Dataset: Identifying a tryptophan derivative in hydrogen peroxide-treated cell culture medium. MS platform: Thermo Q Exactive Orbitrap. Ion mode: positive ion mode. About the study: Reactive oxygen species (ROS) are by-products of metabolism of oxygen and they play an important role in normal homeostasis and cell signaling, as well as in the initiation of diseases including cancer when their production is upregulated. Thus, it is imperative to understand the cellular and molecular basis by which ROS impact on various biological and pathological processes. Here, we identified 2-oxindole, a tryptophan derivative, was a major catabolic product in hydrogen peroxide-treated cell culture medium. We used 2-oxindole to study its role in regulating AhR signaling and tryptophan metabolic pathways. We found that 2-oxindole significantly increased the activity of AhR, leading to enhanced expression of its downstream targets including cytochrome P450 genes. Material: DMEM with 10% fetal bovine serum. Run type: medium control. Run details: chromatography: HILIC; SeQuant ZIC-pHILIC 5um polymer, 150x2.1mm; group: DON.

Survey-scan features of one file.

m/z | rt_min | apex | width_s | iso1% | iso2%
199.1800 | 0.17 | 4.4e5 | 17 | 8 | -
102.0917 | 0.17 | 2.4e5 | 25 | - | -
124.0870 | 0.17 | 2.2e5 | 143 | - | -
138.0912 | 0.17 | 1.0e5 | 6 | - | -
282.1902 | 0.17 | 8.3e4 | 9 | - | -
74.0852 | 0.17 | 6.4e4 | 9 | - | -
88.1126 | 0.17 | 5.5e4 | 9 | - | -
180.0439 | 0.17 | 5.1e4 | 14 | - | -
194.1170 | 0.17 | 4.6e4 | 141 | - | -
218.1533 | 0.17 | 4.6e4 | 145 | - | -
130.1590 | 0.20 | 2.4e5 | 21 | 5 | -
151.0961 | 0.20 | 1.1e5 | 10 | - | -
74.0855 | 0.20 | 9.1e4 | 6 | - | -
125.0822 | 0.23 | 2.9e5 | 21 | - | -
202.1431 | 0.25 | 1.8e5 | 14 | 9 | -
167.1063 | 0.25 | 1.3e5 | 14 | - | -
185.1167 | 0.25 | 7.6e4 | 19 | - | -
228.2315 | 0.25 | 6.8e4 | 73 | - | -
89.0715 | 0.25 | 5.7e4 | 20 | - | -
216.1587 | 0.25 | 3.9e4 | 14 | - | -
123.0554 | 0.28 | 2.0e5 | 36 | - | -
86.0606 | 0.28 | 9.5e4 | 142 | - | -
536.1642 | 0.28 | 9.4e4 | 24 | 41 | 25
299.1092 | 0.28 | 4.3e4 | 137 | - | -
163.1326 | 0.39 | 2.5e5 | 74 | 6 | -
102.0554 | 0.39 | 7.0e4 | 33 | - | -
144.9273 | 0.41 | 8.6e4 | 134 | - | -
187.1259 | 0.41 | 5.6e4 | 146 | - | -
168.9457 | 0.41 | 4.9e4 | 131 | - | -
276.1433 | 0.46 | 8.1e4 | 151 | - | -
99.0557 | 0.80 | 1.7e5 | 132 | - | -
212.1513 | 0.85 | 3.9e4 | 9 | - | -
122.0714 | 0.91 | 1.2e5 | 132 | - | -
137.0821 | 0.91 | 7.1e4 | 13 | - | -
162.9841 | 0.93 | 4.0e4 | 129 | - | -
139.0501 | 1.02 | 6.7e4 | 144 | - | -
233.9141 | 1.04 | 5.1e4 | 140 | - | -
235.9122 | 1.09 | 4.6e4 | 140 | - | -
85.0766 | 1.15 | 7.0e4 | 145 | - | -
212.1495 | 1.33 | 4.0e4 | 12 | - | -
164.0666 | 1.62 | 1.2e5 | 143 | - | -
212.0391 | 1.74 | 4.2e4 | 29 | - | -
194.1534 | 1.81 | 5.7e4 | 116 | - | -
212.1514 | 1.81 | 4.3e4 | 28 | - | -
193.0943 | 1.83 | 6.7e4 | 125 | - | -
139.0177 | 1.85 | 2.1e5 | 140 | - | -
135.1167 | 1.89 | 4.6e4 | 112 | - | -
123.0404 | 1.98 | 1.2e5 | 128 | - | -
190.1069 | 1.98 | 5.8e4 | 136 | - | -
97.9918 | 1.98 | 5.8e4 | 126 | - | -
84.0562 | 2.00 | 1.3e5 | 87 | - | -
136.0868 | 2.00 | 4.9e4 | 113 | - | -
212.1497 | 2.00 | 4.0e4 | 23 | - | -
400.8863 | 2.18 | 5.0e4 | 123 | - | -
130.9665 | 2.28 | 4.6e4 | 124 | - | -
102.1281 | 2.39 | 4.1e5 | 183 | - | -
250.0502 | 2.41 | 9.3e4 | 59 | - | -
277.1789 | 2.43 | 3.9e4 | 132 | - | -
239.1383 | 2.45 | 2.1e5 | 141 | 11 | -
73.0766 | 2.50 | 4.4e5 | 5 | - | -
98.0717 | 2.50 | 3.9e5 | 5 | - | -
101.0713 | 2.50 | 2.5e5 | 108 | - | -
140.0818 | 2.50 | 1.3e5 | 8 | - | -
194.0842 | 2.50 | 6.8e4 | 14 | - | -
904.5890 | 2.52 | 3.8e5 | 15 | 57 | 20
790.5568 | 2.52 | 3.4e5 | 14 | 53 | -
627.5335 | 2.52 | 1.4e5 | 13 | 48 | -
339.2885 | 2.52 | 1.4e5 | 11 | 20 | -
838.5576 | 2.52 | 1.2e5 | 11 | 49 | -
380.1904 | 2.52 | 7.6e4 | 139 | - | -
884.5415 | 2.52 | 7.5e4 | 8 | 49 | -
812.5422 | 2.52 | 4.7e4 | 10 | - | -
369.3509 | 2.54 | 1.8e5 | 11 | 30 | -
362.9859 | 2.54 | 1.6e5 | 12 | 27 | -
648.6280 | 2.54 | 1.3e5 | 13 | 54 | -
612.5551 | 2.54 | 1.2e5 | 15 | 45 | -
638.5710 | 2.54 | 1.1e5 | 11 | 32 | -
646.6123 | 2.54 | 8.7e4 | 9 | 54 | -
68.7999 | 2.54 | 5.8e4 | 6 | - | -
466.2272 | 2.54 | 5.6e4 | 13 | - | -
658.5399 | 2.54 | 5.5e4 | 7 | - | -
902.5732 | 2.54 | 5.2e4 | 9 | - | -
684.5553 | 2.54 | 5.2e4 | 6 | - | -
620.5965 | 2.54 | 4.9e4 | 7 | - | -
634.5398 | 2.54 | 4.5e4 | 6 | - | -
532.3542 | 2.57 | 1.1e5 | 12 | - | -
355.2256 | 2.57 | 7.6e4 | 10 | - | -
682.3623 | 2.57 | 5.3e4 | 6 | - | -
324.6199 | 2.57 | 5.1e4 | 7 | - | -
680.4789 | 2.59 | 4.3e5 | 14 | 54 | -
566.5496 | 2.59 | 2.7e5 | 14 | 41 | -
702.5416 | 2.59 | 1.8e5 | 20 | 39 | -
663.4525 | 2.59 | 1.8e5 | 14 | 53 | -
759.2207 | 2.59 | 1.8e5 | 13 | - | -
334.4779 | 2.59 | 1.6e5 | 15 | - | -
448.2166 | 2.59 | 1.6e5 | 178 | - | -
510.4870 | 2.59 | 1.5e5 | 13 | - | -
334.7286 | 2.59 | 1.5e5 | 11 | - | -
568.4923 | 2.59 | 1.1e5 | 13 | - | -
434.7792 | 2.59 | 1.1e5 | 15 | - | -
445.9697 | 2.59 | 7.7e4 | 10 | - | -
376.3122 | 2.59 | 7.4e4 | 12 | - | -
636.5552 | 2.59 | 6.1e4 | 12 | - | -
806.5677 | 2.63 | 4.8e5 | 16 | 41 | -
750.5418 | 2.63 | 4.6e5 | 18 | 46 | -
637.3037 | 2.63 | 3.9e5 | 13 | 31 | -
628.1940 | 2.63 | 3.8e5 | 12 | 60 | -
702.2122 | 2.63 | 3.7e5 | 13 | 51 | 46
774.6365 | 2.63 | 3.4e5 | 17 | 54 | -
752.5586 | 2.63 | 3.3e5 | 16 | 48 | -
720.5900 | 2.63 | 3.2e5 | 17 | 37 | -
813.6822 | 2.63 | 3.1e5 | 31 | 50 | -
294.8603 | 2.63 | 2.9e5 | 15 | 62 | -
441.7866 | 2.63 | 2.9e5 | 12 | 54 | -
836.6146 | 2.63 | 2.7e5 | 17 | 47 | -
774.6000 | 2.63 | 2.5e5 | 17 | 59 | -
554.1748 | 2.63 | 2.4e5 | 14 | 39 | -
758.2203 | 2.63 | 2.3e5 | 13 | - | -
768.5529 | 2.63 | 2.3e5 | 22 | 54 | -
766.5943 | 2.63 | 2.1e5 | 14 | - | -
776.2310 | 2.63 | 1.9e5 | 11 | 64 | 51
754.5369 | 2.63 | 1.8e5 | 17 | - | -
540.4610 | 2.63 | 1.8e5 | 12 | - | -
389.2526 | 2.63 | 1.8e5 | 12 | - | -
362.2968 | 2.63 | 1.7e5 | 12 | - | -
796.5828 | 2.63 | 1.6e5 | 14 | 45 | -
468.4399 | 2.63 | 1.6e5 | 10 | - | -
487.2960 | 2.63 | 1.5e5 | 14 | - | -
760.2189 | 2.63 | 1.5e5 | 10 | - | -
465.4403 | 2.63 | 1.5e5 | 14 | - | -
350.2057 | 2.63 | 1.4e5 | 15 | - | -
540.4246 | 2.63 | 1.4e5 | 14 | - | -
419.3143 | 2.63 | 1.3e5 | 18 | - | -
780.6322 | 2.63 | 1.3e5 | 16 | - | -
496.3772 | 2.63 | 1.2e5 | 12 | - | -
780.5879 | 2.63 | 1.2e5 | 13 | - | -
638.3355 | 2.63 | 1.2e5 | 9 | - | -
800.6518 | 2.63 | 1.1e5 | 15 | - | -
698.2537 | 2.63 | 1.1e5 | 11 | - | -
748.5261 | 2.63 | 1.1e5 | 14 | - | -
292.1914 | 2.63 | 1.1e5 | 9 | - | -
766.5361 | 2.63 | 1.0e5 | 12 | - | -
371.1000 | 2.63 | 9.5e4 | 12 | - | -
704.5570 | 2.63 | 9.1e4 | 11 | - | -
355.3822 | 2.63 | 8.5e4 | 8 | - | -
722.5099 | 2.63 | 8.2e4 | 9 | - | -
820.6184 | 2.63 | 8.1e4 | 14 | - | -
758.6042 | 2.63 | 7.8e4 | 11 | - | -
745.5562 | 2.63 | 7.7e4 | 13 | - | -
427.2636 | 2.63 | 7.7e4 | 10 | - | -
731.6051 | 2.63 | 5.9e4 | 9 | - | -
780.5522 | 2.66 | 5.2e5 | 17 | 54 | -
770.6043 | 2.66 | 5.1e5 | 15 | 56 | -
437.4092 | 2.66 | 4.6e5 | 16 | 27 | -
820.6404 | 2.66 | 4.6e5 | 23 | 51 | 25
351.2422 | 2.66 | 3.8e5 | 17 | 64 | -
409.3779 | 2.66 | 3.6e5 | 14 | 29 | -
716.5573 | 2.66 | 3.5e5 | 19 | 46 | -
730.5367 | 2.66 | 3.4e5 | 19 | 48 | -
834.5991 | 2.66 | 2.7e5 | 17 | 58 | -
440.4087 | 2.66 | 2.5e5 | 16 | 30 | -
720.5526 | 2.66 | 2.5e5 | 24 | - | -
792.6099 | 2.66 | 2.5e5 | 19 | 53 | -
520.3676 | 2.66 | 2.2e5 | 14 | 42 | -
506.2525 | 2.66 | 2.2e5 | 16 | - | -
756.5530 | 2.66 | 2.2e5 | 19 | 51 | -
718.5380 | 2.66 | 2.1e5 | 17 | 55 | -
451.3884 | 2.66 | 2.0e5 | 14 | - | -
94.9201 | 2.66 | 2.0e5 | 14 | - | -
742.5733 | 2.66 | 2.0e5 | 21 | 62 | -
692.5580 | 2.66 | 1.9e5 | 17 | - | -
832.5830 | 2.66 | 1.6e5 | 15 | 58 | -
772.5839 | 2.66 | 1.6e5 | 17 | - | -
764.5582 | 2.66 | 1.6e5 | 16 | 59 | -
811.6659 | 2.66 | 1.6e5 | 19 | 56 | -
728.5583 | 2.66 | 1.5e5 | 20 | - | -
393.2961 | 2.66 | 1.4e5 | 10 | - | -
526.3603 | 2.66 | 1.4e5 | 10 | 59 | -
732.5885 | 2.66 | 1.3e5 | 22 | - | -
818.6033 | 2.66 | 1.2e5 | 14 | - | -
272.6872 | 2.66 | 1.2e5 | 19 | - | -
740.5563 | 2.66 | 1.1e5 | 16 | - | -
678.5056 | 2.66 | 1.1e5 | 16 | - | -
444.4036 | 2.66 | 9.0e4 | 13 | - | -
652.4986 | 2.66 | 8.9e4 | 10 | - | -
500.3935 | 2.66 | 8.3e4 | 8 | - | -
94.9211 | 2.66 | 8.3e4 | 8 | - | -
270.1951 | 2.66 | 7.5e4 | 8 | - | -
624.2352 | 2.66 | 6.8e4 | 11 | - | -
384.7709 | 2.70 | 4.9e5 | 18 | 55 | -
449.2643 | 2.70 | 4.7e5 | 21 | 37 | -
504.3360 | 2.70 | 4.4e5 | 18 | 43 | -
387.2783 | 2.70 | 3.6e5 | 18 | 31 | -
362.1797 | 2.70 | 3.5e5 | 292 | - | -
477.2955 | 2.70 | 3.3e5 | 21 | 34 | -
371.1870 | 2.70 | 3.1e5 | 14 | - | -
704.5216 | 2.70 | 3.0e5 | 16 | 38 | -
327.2707 | 2.70 | 2.3e5 | 21 | - | -
388.2043 | 2.70 | 2.2e5 | 14 | - | -
690.5416 | 2.70 | 1.6e5 | 19 | - | -
